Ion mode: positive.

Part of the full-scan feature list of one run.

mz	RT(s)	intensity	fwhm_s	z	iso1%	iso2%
114.969	535	1.4e1	11	-	-	-
141.957	537	4.7e1	11	-	-	-
111.982	537	3.1e1	9	-	-	-
143.955	537	1.6e1	5	-	-	-
111.979	537	2.0e1	10	-	-	-
141.952	538	3.6e1	9	-	-	-
115.965	538	1.9e1	6	-	-	-
154.984	539	2.1e1	6	-	-	-
139.982	539	3.1e1	9	-	-	-
112.953	539	1.6e1	2	-	-	-
145.930	540	1.8e1	6	-	-	-
159.957	542	1.2e1	7	-	-	-
159.964	542	1.3e1	4	-	-	-
112.957	543	1.6e1	3	-	-	-
281.093	544	5.8e1	5	-	-	-
366.031	544	3.1e1	5	-	-	-
122.061	544	1.7e1	3	-	-	-
482.108	544	1.6e1	3	-	-	-
484.084	544	1.4e1	4	-	-	-
489.220	544	3.5e1	4	-	-	-
827.262	544	3.1e1	5	1	65	-
147.065	544	3.1e1	5	-	-	-
115.959	544	2.0e1	5	-	-	-
486.091	545	7.2e1	5	-	-	-
281.098	545	6.3e1	7	-	-	-
369.164	545	4.8e1	7	-	-	-
390.179	545	2.2e1	4	-	-	-
127.033	545	1.6e1	4	-	-	-
119.047	545	1.3e1	4	-	-	-
186.952	545	4.4e1	7	-	-	-
440.079	545	2.4e1	8	-	-	-
106.068	545	2.0e1	5	-	-	-
115.963	545	1.7e1	4	-	-	-
101.072	545	1.3e1	11	-	-	-
441.076	545	1.3e1	5	-	-	-
425.129	547	6.0e1	7	-	-	-
111.517	547	1.4e1	6	-	-	-
111.981	547	2.7e1	33	-	-	-
100.506	547	2.5e1	9	-	-	-
441.093	548	1.3e1	4	-	-	-
112.956	548	1.4e1	3	-	-	-
489.101	549	2.2e1	4	-	-	-
420.217	549	1.5e1	7	-	-	-
440.088	549	1.4e1	3	-	-	-
268.117	550	1.5e1	4	-	-	-
141.957	551	4.5e1	7	-	-	-
130.966	551	4.4e1	4	-	-	-
139.985	551	2.3e1	9	-	-	-
110.012	551	2.2e1	4	-	-	-
455.204	551	1.4e1	4	-	-	-
115.964	552	2.1e1	3	-	-	-
159.965	552	1.6e1	5	-	-	-
267.114	553	6.4e1	4	-	-	-
433.236	553	4.9e1	5	-	-	-
489.089	553	2.4e1	5	-	-	-
369.165	554	3.4e1	4	-	-	-
157.083	555	1.7e1	5	-	-	-
106.069	555	1.2e1	3	-	-	-
154.988	555	1.7e1	5	-	-	-
113.962	556	6.6e1	141	-	-	-
186.951	556	4.8e1	8	-	-	-
141.958	557	4.7e1	7	-	-	-
169.975	557	1.8e1	5	-	-	-
130.964	557	5.5e1	24	-	-	-
139.984	557	2.0e1	4	-	-	-
157.998	557	1.6e1	9	-	-	-
112.957	557	1.6e1	4	-	-	-
184.973	560	1.8e1	5	-	-	-
241.885	561	1.8e1	3	-	-	-
112.958	561	1.5e1	6	-	-	-
115.964	564	2.8e1	23	-	-	-
432.217	564	1.4e1	2	-	-	-
139.981	566	2.6e1	4	-	-	-
157.999	567	1.8e1	3	-	-	-
139.987	568	2.7e1	5	-	-	-
112.967	568	1.5e1	5	-	-	-
186.955	569	5.9e1	12	-	-	-
143.957	570	2.4e1	7	-	-	-
169.973	570	1.9e1	8	-	-	-
184.983	570	1.8e1	6	-	-	-
159.962	570	1.3e1	4	-	-	-
114.971	570	1.2e1	11	-	-	-
111.514	571	1.5e1	7	-	-	-
128.949	572	6.0e1	16	-	-	-
141.956	574	5.0e1	15	-	-	-
158.001	574	1.8e1	5	-	-	-
113.012	578	1.2e1	5	-	-	-
141.956	579	4.8e1	15	-	-	-
145.930	580	2.1e1	4	-	-	-
111.517	580	1.6e1	6	-	-	-
169.972	581	2.0e1	3	-	-	-
111.979	581	2.0e1	5	-	-	-
112.958	581	1.9e1	4	-	-	-
141.960	582	3.7e1	6	-	-	-
139.982	582	2.7e1	7	-	-	-
143.960	582	2.2e1	8	-	-	-
130.964	584	4.7e1	6	-	-	-
241.877	585	1.7e1	4	-	-	-
154.985	586	1.6e1	9	-	-	-
111.518	588	1.7e1	8	-	-	-
128.948	590	5.6e1	25	-	-	-
183.076	591	4.6e1	10	-	-	-
111.983	591	2.4e1	13	-	-	-
186.950	592	5.6e1	5	-	-	-
145.933	592	1.4e1	3	-	-	-
113.015	593	1.2e1	6	-	-	-
130.962	594	3.9e1	4	-	-	-
143.958	594	2.4e1	5	-	-	-
112.514	594	1.7e1	5	-	-	-
115.965	596	2.8e1	8	-	-	-
130.966	597	4.0e1	3	-	-	-
112.958	597	1.4e1	5	-	-	-
241.884	598	2.2e1	6	-	-	-
141.957	599	4.7e1	3	-	-	-
113.961	601	6.8e1	30	-	-	-
154.990	601	1.7e1	7	-	-	-
241.877	601	1.6e1	4	-	-	-
115.961	602	2.1e1	10	-	-	-
461.272	602	1.7e1	3	-	-	-
437.183	603	5.0e1	7	-	-	-
100.506	603	2.9e1	76	-	-	-
186.955	603	6.8e1	15	-	-	-
446.244	604	6.9e1	9	1	39	-
460.256	604	5.3e1	5	-	-	-
111.516	605	2.2e1	18	-	-	-
184.980	605	2.1e1	3	-	-	-
113.013	605	1.7e1	3	-	-	-
318.294	605	1.9e1	3	-	-	-
143.960	607	2.0e1	6	-	-	-
139.985	608	2.9e1	21	-	-	-
241.877	609	1.8e1	4	-	-	-
145.929	609	1.7e1	7	-	-	-
130.965	609	4.6e1	20	-	-	-
115.964	610	2.2e1	9	-	-	-
165.978	610	1.3e1	5	-	-	-
157.078	610	1.3e1	8	-	-	-
154.986	611	1.5e1	5	-	-	-
169.973	612	1.5e1	8	-	-	-
111.519	613	1.9e1	6	-	-	-
112.015	614	5.2e1	5	-	-	-
141.958	614	4.6e1	7	-	-	-
346.289	614	5.9e1	8	-	-	-
135.112	614	1.7e1	8	-	-	-
347.288	615	1.6e1	7	-	-	-
346.287	617	6.3e1	6	-	-	-
115.959	617	2.2e1	8	-	-	-
705.816	617	2.2e1	5	-	-	-
111.515	617	2.0e1	5	-	-	-
354.264	618	5.5e1	5	-	-	-
498.309	618	3.3e1	4	-	-	-
677.357	618	3.1e1	4	-	-	-
704.303	618	2.1e1	4	-	-	-
261.217	619	4.7e1	4	-	-	-
701.347	619	3.5e1	10	-	-	-
733.269	619	1.9e1	3	-	-	-
706.321	619	1.8e1	5	-	-	-
112.013	619	6.3e1	89	-	-	-
660.348	619	4.6e1	7	-	-	-
335.251	619	4.1e1	7	-	-	-
368.139	619	2.7e1	9	-	-	-
575.261	619	1.4e1	3	-	-	-
367.139	620	5.8e1	9	2	50	-
515.315	620	2.1e1	9	-	-	-
678.354	620	1.5e1	5	-	-	-
241.879	621	1.9e1	7	-	-	-
460.223	621	1.5e1	4	-	-	-
139.986	621	2.6e1	7	-	-	-
186.952	622	4.8e1	14	-	-	-
145.930	622	1.5e1	7	-	-	-
381.252	622	6.9e1	6	-	-	-
143.956	622	2.3e1	4	-	-	-
366.645	622	1.5e1	9	-	-	-
367.633	623	1.6e1	3	-	-	-
571.226	623	1.9e1	5	-	-	-
241.882	625	2.1e1	4	-	-	-
366.144	625	1.6e1	4	-	-	-
335.251	625	5.8e1	6	-	-	-
113.962	626	6.0e1	20	-	-	-
159.961	626	1.5e1	8	-	-	-
143.955	627	2.8e1	8	-	-	-
112.958	627	1.5e1	6	-	-	-
112.515	627	1.3e1	8	-	-	-
492.254	629	3.8e1	7	-	-	-
154.984	629	2.4e1	5	-	-	-
111.516	629	2.1e1	6	-	-	-
540.295	629	4.3e1	4	-	-	-
492.270	629	3.7e1	6	-	-	-
115.963	629	2.5e1	4	-	-	-
141.975	629	2.4e1	5	-	-	-
111.980	629	2.3e1	14	-	-	-
240.091	629	1.5e1	6	-	-	-
337.235	629	1.4e1	4	-	-	-
241.881	630	1.9e1	3	-	-	-
141.952	632	3.4e1	8	-	-	-
452.240	633	1.8e1	6	-	-	-
480.286	633	1.2e1	3	-	-	-
186.954	633	3.4e1	3	-	-	-
154.982	633	1.8e1	6	-	-	-
100.506	634	3.1e1	16	-	-	-
139.982	635	3.5e1	14	-	-	-
368.139	635	1.5e1	7	-	-	-
366.135	635	1.4e1	5	-	-	-
731.279	636	4.9e1	6	-	-	-
128.948	636	4.5e1	16	-	-	-
367.147	636	3.3e1	4	-	-	-
497.300	636	2.2e1	5	-	-	-
261.213	637	3.6e1	6	-	-	-
354.265	637	4.2e1	5	-	-	-
241.881	637	1.7e1	3	-	-	-
113.014	637	1.5e1	8	-	-	-
159.966	638	1.3e1	8	-	-	-
184.981	638	1.9e1	6	-	-	-
477.271	639	7.4e1	10	-	-	-
169.975	639	1.6e1	4	-	-	-
695.380	639	2.1e1	3	-	-	-
186.955	640	4.2e1	5	-	-	-
478.281	640	2.3e1	5	-	-	-
617.247	640	2.2e1	6	-	-	-
595.268	641	2.4e1	4	-	-	-
128.951	642	4.2e1	6	-	-	-
540.292	643	2.5e1	3	-	-	-
143.954	643	2.2e1	4	-	-	-
492.255	644	3.4e1	4	-	-	-
139.986	644	3.2e1	9	-	-	-
182.972	646	2.3e1	4	-	-	-
113.014	646	2.1e1	7	-	-	-
115.964	647	2.6e1	12	-	-	-
111.979	647	2.3e1	11	-	-	-
145.942	647	1.3e1	5	-	-	-
128.951	649	4.8e1	5	-	-	-
130.964	649	4.6e1	28	-	-	-
139.983	649	3.7e1	5	-	-	-
141.956	650	5.0e1	19	-	-	-
110.015	650	3.6e1	24	-	-	-
143.954	650	2.7e1	7	-	-	-
241.879	651	2.3e1	9	-	-	-
154.988	651	1.5e1	4	-	-	-
520.258	652	4.1e1	4	-	-	-
182.976	654	2.4e1	7	-	-	-
154.984	654	1.3e1	3	-	-	-
184.980	655	2.7e1	8	-	-	-
143.952	658	2.2e1	8	-	-	-
115.964	659	2.3e1	8	-	-	-
139.985	659	2.9e1	5	-	-	-
278.214	660	4.6e1	6	-	-	-
113.963	661	4.8e1	12	-	-	-
241.885	661	2.0e1	4	-	-	-
141.953	662	4.1e1	3	-	-	-
117.954	662	1.5e1	3	-	-	-
101.069	663	1.3e1	11	-	-	-
157.997	663	1.3e1	7	-	-	-
182.987	663	1.3e1	4	-	-	-
241.875	664	1.7e1	6	-	-	-
111.518	666	1.6e1	3	-	-	-
143.067	666	1.4e1	5	-	-	-
1009.489	667	3.3e1	7	-	-	-
115.962	667	2.6e1	12	-	-	-
157.079	667	1.6e1	13	-	-	-
186.955	667	4.8e1	10	-	-	-
467.110	667	2.0e1	6	-	-	-
112.952	667	1.3e1	4	-	-	-
558.157	668	5.4e1	6	-	-	-
494.316	668	2.1e1	5	-	-	-
469.220	669	5.6e1	10	-	-	-
506.241	669	4.5e1	8	-	-	-
141.958	669	3.8e1	7	-	-	-
461.183	669	1.6e1	5	-	-	-
487.232	669	7.9e1	5	-	-	-
528.233	669	4.5e1	10	-	-	-
111.980	670	1.6e1	5	-	-	-
113.011	670	1.4e1	5	-	-	-
113.960	670	4.9e1	13	-	-	-
559.160	671	3.7e1	3	-	-	-
101.063	671	1.5e1	5	-	-	-
143.956	672	2.5e1	5	-	-	-
500.263	672	4.9e1	5	-	-	-
471.128	674	1.7e1	4	-	-	-
130.962	675	2.5e1	9	-	-	-
635.188	676	6.9e1	11	-	-	-
412.205	676	5.6e1	4	-	-	-
240.094	676	3.6e1	3	-	-	-
112.512	676	1.4e1	9	-	-	-
633.192	676	5.3e1	11	-	-	-
632.176	676	4.8e1	8	-	-	-
637.178	676	2.7e1	5	-	-	-
521.991	676	2.4e1	5	-	-	-
184.069	676	1.6e1	3	-	-	-
543.301	677	4.2e1	8	-	-	-
620.252	678	2.0e1	7	-	-	-
634.197	678	2.4e1	5	-	-	-
140.995	678	1.7e1	9	-	-	-
111.980	678	1.6e1	6	-	-	-
633.174	679	5.4e1	4	-	-	-
143.954	679	2.6e1	5	-	-	-
240.088	679	1.9e1	5	-	-	-
158.960	680	7.2e1	4	-	-	-
601.249	680	4.6e1	4	-	-	-
497.300	681	5.2e1	5	1	49	-
261.215	681	4.4e1	7	-	-	-
569.223	681	2.3e1	5	-	-	-
603.240	681	1.2e1	4	-	-	-
532.336	681	3.5e1	5	-	-	-
538.291	682	4.8e1	3	-	-	-
241.874	682	1.8e1	4	-	-	-
145.939	682	1.7e1	4	-	-	-
113.011	683	1.8e1	7	-	-	-
184.976	683	2.5e1	6	-	-	-
157.083	683	1.5e1	6	-	-	-
143.958	684	3.1e1	23	-	-	-
115.962	684	2.7e1	10	-	-	-
182.965	684	2.1e1	3	-	-	-
112.511	684	1.6e1	3	-	-	-
140.998	684	1.6e1	3	-	-	-
401.270	686	1.7e1	9	-	-	-
141.957	687	5.0e1	27	-	-	-
112.516	687	1.9e1	15	-	-	-
561.172	688	3.4e1	5	-	-	-
110.017	688	3.7e1	3	-	-	-
982.521	688	2.9e1	7	-	-	-
560.175	688	2.8e1	6	-	-	-
471.240	688	2.5e1	5	-	-	-
392.180	688	2.0e1	3	-	-	-
157.085	688	1.6e1	5	-	-	-
500.262	689	5.8e1	9	-	-	-
488.238	689	4.9e1	7	-	-	-
984.539	689	3.9e1	6	-	-	-
559.163	689	2.9e1	9	-	-	-
563.182	689	2.3e1	4	-	-	-
489.249	689	6.6e1	8	-	-	-
505.242	689	4.4e1	7	-	-	-
334.239	689	3.3e1	7	-	-	-
112.511	689	1.4e1	9	-	-	-
471.134	690	2.4e1	8	-	-	-
1011.481	690	1.4e1	4	-	-	-
154.991	690	1.4e1	3	-	-	-
489.256	691	4.6e1	6	-	-	-
530.240	691	2.6e1	7	-	-	-
452.230	691	6.3e1	5	1	23	-
469.114	692	1.6e1	2	-	-	-
412.205	692	3.7e1	6	-	-	-
633.195	693	2.1e1	3	-	-	-
240.086	694	1.4e1	5	-	-	-
100.009	694	1.4e1	10	-	-	-
289.621	694	1.3e1	4	-	-	-
113.959	695	4.0e1	4	-	-	-
111.516	695	3.0e1	31	-	-	-
115.964	696	2.0e1	8	-	-	-
533.345	696	1.7e1	3	-	-	-
286.112	696	1.6e1	2	-	-	-
165.982	696	1.5e1	3	-	-	-
568.226	696	3.7e1	7	-	-	-
580.274	696	2.8e1	2	-	-	-
261.216	697	5.3e1	3	-	-	-
113.963	697	4.2e1	12	-	-	-
619.254	697	4.9e1	5	-	-	-
579.277	698	8.1e1	4	-	-	-
157.079	698	1.6e1	3	-	-	-
619.268	699	5.7e1	4	-	-	-
143.960	699	3.4e1	9	-	-	-
115.960	699	2.7e1	4	-	-	-
112.516	700	1.8e1	6	-	-	-
597.289	700	6.4e1	11	-	-	-
186.955	701	4.1e1	3	-	-	-
139.984	701	4.1e1	19	-	-	-
140.989	703	1.9e1	6	-	-	-
113.014	703	2.5e1	5	-	-	-
101.070	704	1.4e1	3	-	-	-
158.960	704	6.8e1	6	-	-	-
521.330	704	1.6e1	4	-	-	-
128.946	705	2.7e1	5	-	-	-
113.961	705	4.0e1	10	-	-	-
523.268	705	3.9e1	6	-	-	-
241.882	707	2.3e1	5	-	-	-
130.964	707	2.0e1	17	-	-	-
157.082	707	1.9e1	4	-	-	-
184.982	709	2.5e1	5	-	-	-
522.267	709	7.7e1	4	-	-	-
141.956	709	4.2e1	6	-	-	-
454.286	709	2.3e1	4	-	-	-
101.067	709	1.9e1	5	-	-	-
100.009	710	1.5e1	8	-	-	-
139.987	711	4.2e1	11	-	-	-
471.234	713	3.3e1	8	-	-	-
115.962	713	3.2e1	13	-	-	-
186.954	713	3.0e1	7	-	-	-
243.881	713	1.6e1	3	-	-	-
433.228	714	3.9e1	4	-	-	-
507.256	714	3.4e1	11	-	-	-
471.249	714	3.1e1	5	-	-	-
154.956	714	1.8e1	4	-	-	-
241.882	715	2.1e1	6	-	-	-
223.990	715	1.3e1	9	-	-	-
433.222	716	4.2e1	8	-	-	-
184.978	716	3.1e1	6	-	-	-
503.342	716	1.8e1	5	-	-	-
113.012	718	2.4e1	9	-	-	-
572.421	718	5.4e1	5	-	-	-
572.431	719	6.5e1	4	-	-	-
577.377	719	6.1e1	5	-	-	-
371.274	719	4.3e1	3	-	-	-
